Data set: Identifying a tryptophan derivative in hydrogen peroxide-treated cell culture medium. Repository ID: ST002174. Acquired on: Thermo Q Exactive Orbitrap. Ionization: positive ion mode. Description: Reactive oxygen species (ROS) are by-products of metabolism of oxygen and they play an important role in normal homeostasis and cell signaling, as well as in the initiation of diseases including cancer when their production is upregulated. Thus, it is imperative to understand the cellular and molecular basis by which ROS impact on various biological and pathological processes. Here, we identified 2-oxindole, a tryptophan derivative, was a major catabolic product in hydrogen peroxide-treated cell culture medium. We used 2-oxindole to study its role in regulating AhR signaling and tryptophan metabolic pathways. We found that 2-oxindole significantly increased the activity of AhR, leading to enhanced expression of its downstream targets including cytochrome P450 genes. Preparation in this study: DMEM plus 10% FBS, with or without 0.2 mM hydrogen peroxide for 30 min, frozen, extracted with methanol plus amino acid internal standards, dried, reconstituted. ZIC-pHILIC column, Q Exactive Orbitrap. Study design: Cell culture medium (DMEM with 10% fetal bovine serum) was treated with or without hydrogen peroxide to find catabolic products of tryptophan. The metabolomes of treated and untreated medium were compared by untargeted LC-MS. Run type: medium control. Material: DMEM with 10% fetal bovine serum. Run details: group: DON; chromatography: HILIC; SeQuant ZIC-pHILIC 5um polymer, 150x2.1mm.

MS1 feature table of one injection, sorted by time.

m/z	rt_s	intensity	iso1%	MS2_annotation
155.0748	481	1.1e6	-
157.0710	481	5.3e5	-
205.0965	483	1.8e7	11
188.0701	483	1.1e7	9
227.0783	483	1.3e6	9
150.0916	483	6.4e5	5
150.0252	483	6.2e5	-
88.0761	484	1.8e7	4
156.0371	486	6.5e5	-
129.1022	493	7.8e5	3
198.1959	495	8.8e5	-
144.0653	504	6.0e6	6
98.0604	504	3.6e6	5
116.0708	504	9.9e5	3
172.0713	504	8.3e5	3
127.0502	510	6.6e5	-
139.0177	514	5.4e5	-
104.0709	515	1.8e6	3
129.1021	517	2.4e6	4
118.0636	522	4.9e5	-
257.0734	526	4.0e6	6
352.1701	526	8.1e5	14
273.0472	526	6.2e5	7
118.0862	531	1.5e8	6
124.0999	531	4.1e7	-
72.0813	531	3.5e7	0
77.0918	531	7.6e6	-
119.0833	531	2.3e6	-
73.0847	531	1.5e6	2
123.0967	531	1.1e6	-
118.1098	534	1.6e6	5
118.0632	534	1.5e6	-
118.1091	535	1.6e6	5
118.0626	535	1.1e6	4
306.0797	537	6.5e5	13
284.0978	538	5.5e5	12
83.0609	540	7.9e5	-
122.0604	544	2.4e6	-
116.0486	544	1.5e6	7
121.0875	545	1.4e6	-
113.0348	545	7.6e5	-
121.0812	547	6.2e6	-
122.0843	548	2.3e8	0
116.0707	548	1.4e8	5	C5H10NO2+
117.0677	548	8.5e7	6
75.0761	548	8.7e6	-
70.0657	548	5.9e6	3
71.0627	548	3.8e6	3
116.0474	550	8.7e5	4
158.0919	552	1.2e6	5	C6H12N3O2+
122.1090	553	1.2e6	-
116.0932	555	9.3e5	-
117.0907	555	5.4e5	-
244.0936	557	9.6e5	8
174.1597	557	5.7e5	9
182.0350	559	7.9e5	-
226.0442	559	6.2e5	9
182.0807	562	9.6e7	10	C9H11NO3 [M+H]+
165.0542	562	1.5e7	8
136.0754	562	1.4e7	7	C8H10NO+
119.0492	562	2.6e6	6
95.0496	562	9.8e5	-
127.0760	562	7.2e5	3
118.0652	562	5.6e5	-
192.1078	564	4.5e7	0
212.0944	564	2.2e7	6
174.0844	564	5.8e6	-
145.0992	564	5.3e6	-
123.0440	564	5.1e6	5
191.1046	564	2.8e6	-
147.0437	564	2.3e6	5	C9H7O2+
91.0547	564	1.7e6	6
130.0674	564	1.6e6	-
204.0625	564	9.1e5	10
182.0361	566	9.0e5	10
198.0884	569	1.5e7	5
100.1124	569	8.4e5	6
182.1259	569	6.0e5	10
276.0653	569	5.6e5	6
344.1329	570	9.5e5	16
366.1146	571	6.4e5	16
162.1121	572	9.3e6	6	C7H16NO3+
234.0764	572	1.5e6	-
156.0764	572	8.5e5	-
146.1173	575	6.8e6	7
104.0709	575	1.4e6	3
173.0918	576	7.5e5	5
156.0765	586	1.1e6	-
165.0878	586	9.4e5	-
203.0521	587	1.6e6	4
139.0177	587	6.1e5	-
123.0405	587	5.3e5	8
328.1051	589	7.4e5	9
166.0137	593	5.8e5	6
166.0528	596	6.6e7	6
188.0347	596	8.8e6	4
149.0264	596	4.1e6	3	C5H9O3S+
102.0553	596	6.2e5	-
204.0086	596	5.8e5	4
74.0243	596	5.2e5	-
172.0666	597	4.0e6	-
167.0502	597	5.2e5	-
304.0994	607	1.2e6	9
205.0679	607	9.3e5	4
256.1141	610	1.8e6	6
252.1071	610	1.4e6	6
253.1042	610	9.5e5	8
147.0221	610	8.6e5	2
282.1175	611	1.4e7	11
287.1278	611	1.9e6	5
199.1801	611	7.2e5	-
168.0764	614	3.0e6	5
169.1332	614	7.6e5	6
177.0876	615	1.1e6	-
310.1123	618	2.9e6	10
274.0913	618	8.4e5	9
292.1017	618	6.8e5	10
185.1645	622	4.2e6	9	C10H21N2O+
177.0432	627	1.7e6	-
179.0402	627	1.6e6	-
212.1752	629	1.5e6	9
122.0812	630	1.1e6	-
715.0622	634	5.0e6	9
124.9997	634	1.2e6	-	C2H6O4P+
711.0681	635	5.3e6	10
709.0711	635	2.5e6	10
338.0491	635	1.3e6	-
113.1075	635	1.2e6	9
719.0561	635	1.2e6	-
340.0462	635	9.6e5	-
552.0589	635	6.8e5	-
714.0621	635	6.6e5	-
554.0558	635	5.9e5	-
446.0524	635	5.4e5	-
181.0372	635	5.3e5	-
336.0521	635	5.3e5	-
262.1019	637	3.2e6	19
551.0600	637	6.1e5	-
553.0573	637	5.9e5	-
258.0325	639	7.2e6	9
515.2116	639	5.1e6	16	C16H41N2O12P2+
444.0555	639	5.3e5	-
258.2594	639	5.0e5	-
258.1091	640	8.7e8	9
104.1073	640	1.2e7	3
713.0651	640	7.0e6	-
717.0593	640	3.1e6	-
257.8824	640	2.3e6	9
258.3340	640	2.1e6	9
261.6036	640	9.1e5	-
707.0742	640	6.3e5	-
86.0969	640	5.5e5	-
258.1844	642	7.7e6	10
184.0729	642	4.4e6	4	C5H15NO4P+
537.1936	642	5.3e5	-
283.1092	642	5.2e5	-
257.9575	642	5.0e5	-
284.1054	643	2.2e6	9
170.1648	643	2.1e6	9
389.1783	643	7.4e5	-
526.1970	643	5.8e5	32
132.1040	644	1.7e6	5
310.1252	646	1.3e7	11
336.0862	646	6.3e6	7
362.0825	646	4.7e6	6
280.0911	646	3.1e6	7	C8H20NO6P [M+Na]+
446.1579	646	1.5e6	13
269.0935	646	8.7e5	25
361.0862	646	8.4e5	-
120.0421	646	7.9e5	-
132.0765	648	1.8e8	4
120.0655	648	8.4e7	4
102.0552	648	1.4e7	3
74.0606	648	7.9e6	2
133.0736	648	4.7e6	3
327.1396	648	2.0e6	5
318.1284	648	1.9e6	14
440.0597	648	6.8e5	12
332.5606	648	6.7e5	22
332.1069	648	6.2e5	-
284.0790	648	5.7e5	-
170.0573	648	5.4e5	-
125.0759	649	1.4e7	-
198.0967	649	2.0e6	7
107.0657	649	1.6e6	-
132.0483	649	1.6e6	5
78.0677	649	8.5e5	-
120.0410	649	8.1e5	-
132.0493	651	1.4e6	5
130.0628	652	9.0e6	3
90.0918	652	1.5e6	3
234.0761	652	5.3e5	6
203.0520	654	3.9e6	-
90.0554	656	1.2e7	2
158.1536	656	1.5e6	7
94.0624	657	1.7e7	-
91.0524	657	9.3e6	2
149.0231	657	1.4e6	6
238.0913	660	1.8e6	6	C8H16NO7+
260.0730	660	1.0e6	7
